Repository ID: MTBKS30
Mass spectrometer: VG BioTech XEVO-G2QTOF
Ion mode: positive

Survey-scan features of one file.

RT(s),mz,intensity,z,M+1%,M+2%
778,112.519,3.1e2,-,-,-
778,181.987,1.2e2,-,-,-
780,109.020,2.9e2,-,-,-
780,180.990,1.7e2,-,-,-
780,137.987,1.5e2,-,-,-
780,111.983,2.0e2,-,-,-
780,144.979,1.4e2,-,-,-
781,98.511,3.9e2,-,-,-
782,200.994,2.1e2,-,-,-
782,181.977,1.7e2,-,-,-
782,111.970,1.6e2,-,-,-
783,159.966,3.8e2,-,-,-
783,139.968,1.7e2,-,-,-
783,144.983,1.7e2,-,-,-
783,213.887,1.4e2,-,-,-
783,180.988,2.5e2,-,-,-
783,183.989,2.3e2,-,-,-
783,184.992,2.1e2,-,-,-
783,88.508,2.0e2,-,-,-
783,152.995,1.3e2,-,-,-
784,111.522,2.3e2,-,-,-
784,115.962,1.8e2,-,-,-
784,147.970,1.7e2,-,-,-
784,258.893,1.6e2,-,-,-
784,131.968,1.3e2,-,-,-
784,178.995,1.2e2,-,-,-
785,90.006,2.0e2,-,-,-
785,165.981,1.4e2,-,-,-
785,200.972,1.4e2,-,-,-
785,219.927,1.7e2,-,-,-
787,202.946,3.3e2,-,-,-
787,109.023,3.0e2,-,-,-
787,234.955,1.1e2,-,-,-
788,114.969,2.1e2,-,-,-
788,172.952,1.3e2,-,-,-
788,206.435,1.1e2,-,-,-
789,183.986,2.4e2,-,-,-
789,167.996,1.5e2,-,-,-
789,131.927,1.3e2,-,-,-
790,96.961,4.3e2,-,-,-
790,275.883,1.8e2,-,-,-
790,90.510,1.2e2,-,-,-
791,208.942,1.5e2,-,-,-
791,141.988,1.2e2,-,-,-
791,186.979,2.0e2,-,-,-
791,128.972,1.3e2,-,-,-
791,287.892,1.3e2,-,-,-
791,187.957,1.2e2,-,-,-
792,156.966,3.6e2,-,-,-
792,143.959,3.3e2,-,-,-
792,195.992,1.8e2,-,-,-
792,140.997,1.7e2,-,-,-
792,303.878,1.2e2,-,-,-
793,193.921,2.0e2,-,-,-
793,236.937,1.6e2,-,-,-
793,153.011,1.4e2,-,-,-
793,142.957,3.7e2,-,-,-
793,117.933,3.2e2,-,-,-
793,131.932,1.6e2,-,-,-
793,236.942,1.4e2,-,-,-
795,139.961,3.7e2,-,-,-
795,163.937,1.9e2,-,-,-
796,172.976,1.4e2,-,-,-
796,184.959,2.1e2,-,-,-
797,142.961,2.7e2,-,-,-
797,193.926,2.1e2,-,-,-
797,112.021,2.0e2,-,-,-
797,140.993,1.9e2,-,-,-
797,172.955,1.8e2,-,-,-
798,141.983,1.4e2,-,-,-
798,137.962,1.4e2,-,-,-
798,159.970,3.2e2,-,-,-
799,142.966,2.6e2,-,-,-
799,258.889,2.5e2,-,-,-
799,139.985,1.7e2,-,-,-
799,184.988,3.4e2,-,-,-
799,131.970,1.7e2,-,-,-
800,110.022,2.7e2,-,-,-
800,125.963,1.6e2,-,-,-
800,156.968,3.2e2,-,-,-
800,187.964,1.4e2,-,-,-
801,102.013,2.1e2,-,-,-
803,258.886,3.4e2,-,-,-
803,183.990,2.1e2,-,-,-
803,275.892,1.2e2,-,-,-
803,303.891,1.2e2,-,-,-
804,112.954,2.2e2,-,-,-
805,163.941,3.4e2,-,-,-
805,154.989,3.8e2,-,-,-
805,118.945,2.9e2,-,-,-
806,208.947,1.4e2,-,-,-
807,171.996,2.4e2,-,-,-
807,145.958,1.9e2,-,-,-
807,186.983,1.7e2,-,-,-
807,172.979,1.5e2,-,-,-
807,149.931,1.4e2,-,-,-
808,145.954,2.1e2,-,-,-
808,169.972,2.0e2,-,-,-
808,143.955,4.1e2,-,-,-
808,146.935,1.8e2,-,-,-
808,202.944,1.4e2,-,-,-
809,153.126,1.1e2,-,-,-
809,159.972,3.2e2,-,-,-
810,241.884,2.0e2,-,-,-
810,96.958,2.1e2,-,-,-
810,160.969,1.4e2,-,-,-
810,125.962,1.4e2,-,-,-
812,145.927,3.0e2,-,-,-
813,202.954,1.7e2,-,-,-
813,199.987,1.4e2,-,-,-
813,129.952,1.3e2,-,-,-
813,89.943,1.2e2,-,-,-
813,139.990,1.2e2,-,-,-
813,183.986,1.4e2,-,-,-
813,187.959,1.2e2,-,-,-
814,259.890,1.2e2,-,-,-
814,186.979,1.4e2,-,-,-
815,202.951,1.4e2,-,-,-
815,263.858,1.3e2,-,-,-
815,97.968,4.3e2,-,-,-
815,258.887,2.2e2,-,-,-
815,136.955,1.8e2,-,-,-
815,208.944,1.1e2,-,-,-
816,100.930,1.3e2,-,-,-
817,154.990,2.0e2,-,-,-
817,131.970,1.8e2,-,-,-
817,145.930,3.7e2,-,-,-
817,184.988,3.4e2,-,-,-
817,146.939,2.7e2,-,-,-
817,149.930,1.3e2,-,-,-
817,117.934,4.0e2,-,-,-
817,89.938,1.2e2,-,-,-
818,131.930,1.5e2,-,-,-
818,246.861,1.3e2,-,-,-
818,187.964,3.2e2,-,-,-
818,96.957,1.9e2,-,-,-
818,89.940,1.2e2,-,-,-
819,154.970,2.8e2,-,-,-
819,96.961,2.0e2,-,-,-
819,136.947,1.8e2,-,-,-
819,147.932,1.2e2,-,-,-
821,102.012,1.7e2,-,-,-
821,161.970,2.0e2,-,-,-
821,276.900,1.2e2,-,-,-
822,184.984,4.0e2,-,-,-
823,182.959,2.1e2,-,-,-
823,100.929,1.4e2,-,-,-
823,131.968,1.3e2,-,-,-
823,114.967,1.3e2,-,-,-
823,246.868,1.2e2,-,-,-
824,136.956,1.9e2,-,-,-
824,145.951,1.4e2,-,-,-
824,147.935,1.5e2,-,-,-
824,235.870,1.4e2,-,-,-
824,161.965,1.2e2,-,-,-
825,164.943,2.0e2,-,-,-
825,184.981,1.7e2,-,-,-
825,164.947,2.7e2,-,-,-
825,147.931,2.0e2,-,-,-
825,140.997,1.6e2,-,-,-
825,263.868,1.4e2,-,-,-
826,187.967,1.3e2,-,-,-
826,156.965,2.0e2,-,-,-
826,154.966,1.7e2,-,-,-
826,172.973,1.9e2,-,-,-
827,136.952,4.3e2,-,-,-
827,131.927,1.7e2,-,-,-
827,107.950,3.0e2,-,-,-
827,193.929,1.6e2,-,-,-
828,184.987,3.2e2,-,-,-
828,182.962,2.3e2,-,-,-
828,235.869,1.4e2,-,-,-
828,186.951,3.2e2,-,-,-
830,164.949,2.7e2,-,-,-
830,116.948,1.2e2,-,-,-
830,164.943,2.1e2,-,-,-
831,156.969,2.0e2,-,-,-
831,140.998,1.4e2,-,-,-
832,187.959,1.4e2,-,-,-
832,241.885,1.4e2,-,-,-
832,184.959,1.1e2,-,-,-
832,89.941,2.3e2,-,-,-
832,111.968,1.2e2,-,-,-
833,157.998,1.4e2,-,-,-
834,161.965,1.7e2,-,-,-
834,130.009,1.2e2,-,-,-
834,154.963,1.9e2,-,-,-
834,142.955,2.1e2,-,-,-
835,184.982,2.7e2,-,-,-
835,130.006,1.9e2,-,-,-
835,140.993,1.4e2,-,-,-
835,154.990,1.2e2,-,-,-
836,164.944,2.5e2,-,-,-
836,164.953,1.2e2,-,-,-
836,163.941,4.1e2,-,-,-
836,164.949,2.9e2,-,-,-
836,117.937,2.7e2,-,-,-
836,241.884,1.4e2,-,-,-
838,147.934,1.6e2,-,-,-
838,116.947,1.3e2,-,-,-
839,145.953,2.0e2,-,-,-
839,131.929,1.7e2,-,-,-
839,263.868,1.1e2,-,-,-
840,119.943,1.3e2,-,-,-
840,142.957,4.1e2,-,-,-
841,100.932,1.8e2,-,-,-
841,186.983,1.8e2,-,-,-
841,96.963,1.8e2,-,-,-
841,154.964,1.4e2,-,-,-
841,145.928,3.5e2,-,-,-
841,145.955,2.3e2,-,-,-
842,100.929,1.3e2,-,-,-
842,161.970,1.8e2,-,-,-
843,276.901,1.5e2,-,-,-
843,114.964,1.2e2,-,-,-
843,143.957,4.3e2,-,-,-
843,130.009,1.7e2,-,-,-
843,140.998,1.5e2,-,-,-
843,164.953,1.5e2,-,-,-
843,97.961,1.2e2,-,-,-
844,258.886,1.5e2,-,-,-
844,136.949,2.4e2,-,-,-
844,182.965,2.2e2,-,-,-
844,187.964,1.2e2,-,-,-
845,186.981,2.0e2,-,-,-
846,96.961,2.5e2,-,-,-
846,116.948,1.2e2,-,-,-
847,142.958,3.8e2,-,-,-
848,156.964,1.9e2,-,-,-
848,223.062,1.3e2,-,-,-
848,169.975,1.4e2,-,-,-
848,263.863,1.3e2,-,-,-
849,136.955,2.0e2,-,-,-
849,89.942,1.6e2,-,-,-
849,154.989,1.5e2,-,-,-
849,171.989,1.2e2,-,-,-
849,100.932,2.2e2,-,-,-
849,172.975,1.4e2,-,-,-
849,164.944,1.4e2,-,-,-
849,235.868,1.2e2,-,-,-
850,258.887,1.7e2,-,-,-
850,106.992,2.3e2,-,-,-
850,182.957,1.9e2,-,-,-
850,114.968,1.2e2,-,-,-
850,161.970,1.2e2,-,-,-
851,156.972,1.6e2,-,-,-
851,157.999,1.5e2,-,-,-
851,145.950,1.2e2,-,-,-
852,145.932,2.1e2,-,-,-
852,116.949,1.2e2,-,-,-
852,153.125,1.6e2,-,-,-
852,154.965,1.5e2,-,-,-
853,136.952,2.1e2,-,-,-
853,182.962,1.5e2,-,-,-
853,187.968,1.3e2,-,-,-
853,241.885,1.2e2,1,18,-
853,149.929,1.2e2,-,-,-
853,107.950,3.3e2,-,-,-
853,145.924,1.7e2,-,-,-
853,145.956,2.1e2,-,-,-
854,143.953,2.0e2,-,-,-
854,128.970,1.8e2,-,-,-
854,136.956,1.5e2,-,-,-
854,140.997,1.1e2,-,-,-
854,184.985,2.7e2,-,-,-
854,171.995,1.3e2,-,-,-
854,133.946,1.8e2,-,-,-
854,102.011,1.7e2,-,-,-
854,184.981,1.2e2,-,-,-
855,159.963,2.7e2,-,-,-
855,130.011,2.0e2,-,-,-
855,112.954,1.7e2,-,-,-
855,146.931,1.3e2,-,-,-
857,114.973,1.2e2,-,-,-
857,145.953,1.7e2,-,-,-
857,147.930,1.4e2,-,-,-
857,153.121,1.2e2,-,-,-
858,156.966,2.2e2,-,-,-
858,114.969,1.5e2,-,-,-
858,143.960,3.7e2,-,-,-
858,182.959,1.3e2,-,-,-
858,182.987,3.4e2,-,-,-
859,171.991,1.3e2,-,-,-
859,161.966,1.6e2,-,-,-
859,145.954,2.4e2,-,-,-
859,157.999,1.7e2,-,-,-
859,187.961,1.6e2,-,-,-
859,106.991,1.2e2,-,-,-
860,182.962,2.1e2,-,-,-
860,102.014,1.6e2,-,-,-
860,148.976,1.4e2,-,-,-
860,96.961,1.9e2,-,-,-
860,184.964,1.2e2,-,-,-
861,145.929,3.4e2,-,-,-
861,136.948,1.6e2,-,-,-
861,114.972,1.2e2,-,-,-
862,158.002,3.1e2,-,-,-
862,159.961,2.9e2,-,-,-
862,100.931,1.2e2,-,-,-
862,96.958,2.3e2,-,-,-
863,146.936,2.4e2,-,-,-
863,182.963,1.9e2,-,-,-
863,187.964,1.3e2,-,-,-
863,172.978,1.2e2,-,-,-
864,158.005,2.2e2,-,-,-
864,96.962,2.1e2,-,-,-
866,154.964,1.3e2,-,-,-
866,96.959,1.9e2,-,-,-
866,169.978,1.5e2,-,-,-
866,106.989,1.2e2,-,-,-
867,143.958,4.1e2,-,-,-
867,142.957,2.5e2,-,-,-
867,184.959,1.2e2,-,-,-
868,158.003,3.2e2,-,-,-
868,156.968,1.5e2,-,-,-
868,157.999,2.3e2,-,-,-
869,147.932,1.5e2,-,-,-
869,136.955,1.4e2,-,-,-
869,107.949,3.2e2,-,-,-
869,143.964,1.8e2,-,-,-
869,184.978,1.7e2,-,-,-
869,114.971,1.5e2,-,-,-
870,107.952,2.3e2,-,-,-
870,97.970,1.7e2,-,-,-
870,133.951,1.2e2,-,-,-
870,139.966,2.4e2,-,-,-
870,154.962,1.4e2,-,-,-
871,149.929,1.6e2,-,-,-
872,143.962,2.6e2,-,-,-
872,96.960,3.0e2,-,-,-
872,171.993,1.7e2,-,-,-
872,156.961,1.2e2,-,-,-
872,139.963,3.8e2,-,-,-
872,142.955,2.5e2,-,-,-
872,130.008,2.0e2,-,-,-
872,142.965,2.0e2,-,-,-
872,136.953,1.9e2,-,-,-
873,258.882,2.1e2,-,-,-
873,223.064,1.7e2,-,-,-
873,129.953,1.1e2,-,-,-
873,146.935,2.1e2,-,-,-
875,164.944,1.1e2,-,-,-
875,184.984,1.9e2,-,-,-
875,89.939,1.6e2,-,-,-
875,156.959,1.2e2,-,-,-
876,171.148,1.4e2,-,-,-
877,213.923,1.2e2,-,-,-
877,161.967,1.2e2,-,-,-
879,156.967,1.6e2,-,-,-
879,89.940,1.3e2,-,-,-
879,130.004,1.7e2,-,-,-
879,100.933,1.2e2,-,-,-
879,139.968,1.8e2,-,-,-
880,145.933,2.3e2,-,-,-
880,107.953,1.6e2,-,-,-
880,97.968,2.9e2,-,-,-
881,158.001,3.4e2,-,-,-
881,241.884,1.8e2,-,-,-
881,223.066,1.2e2,-,-,-
881,107.949,3.1e2,-,-,-
881,153.129,1.3e2,-,-,-
881,187.959,1.3e2,-,-,-
881,149.931,1.2e2,-,-,-
881,281.052,1.2e2,-,-,-
882,102.011,1.5e2,-,-,-
882,184.985,2.1e2,-,-,-
884,131.968,1.7e2,-,-,-
884,148.976,1.5e2,-,-,-
884,140.994,1.2e2,-,-,-
884,187.963,1.2e2,-,-,-
885,130.006,3.3e2,-,-,-
885,154.965,1.7e2,-,-,-
885,161.970,1.4e2,-,-,-
885,182.961,2.3e2,-,-,-
885,156.969,1.7e2,-,-,-
886,112.953,1.4e2,-,-,-
886,106.993,1.3e2,-,-,-
887,147.930,1.2e2,-,-,-
887,130.010,1.5e2,-,-,-
887,114.969,1.3e2,-,-,-
888,97.971,2.5e2,-,-,-
889,184.985,2.8e2,-,-,-
889,156.966,1.4e2,-,-,-
889,183.983,1.4e2,-,-,-
889,263.869,1.2e2,-,-,-
889,128.971,1.6e2,-,-,-
889,153.130,1.5e2,-,-,-
889,158.001,2.3e2,-,-,-
889,139.963,1.8e2,-,-,-
889,146.940,1.2e2,-,-,-
890,136.951,2.4e2,-,-,-
890,102.013,1.4e2,-,-,-
890,133.950,1.3e2,-,-,-
891,161.969,1.7e2,-,-,-
891,131.968,1.6e2,-,-,-
891,107.953,2.8e2,-,-,-
891,145.954,1.2e2,-,-,-
893,169.976,1.2e2,-,-,-
893,139.965,2.9e2,-,-,-
894,106.989,1.2e2,-,-,-
895,145.933,2.2e2,-,-,-
895,187.960,1.6e2,-,-,-
895,96.964,1.2e2,-,-,-
896,184.982,2.0e2,-,-,-
896,131.972,1.4e2,-,-,-
896,112.956,1.5e2,-,-,-
896,139.960,1.8e2,-,-,-
897,223.062,1.6e2,-,-,-
897,130.010,1.6e2,-,-,-
898,145.955,1.5e2,-,-,-
898,258.887,1.4e2,-,-,-
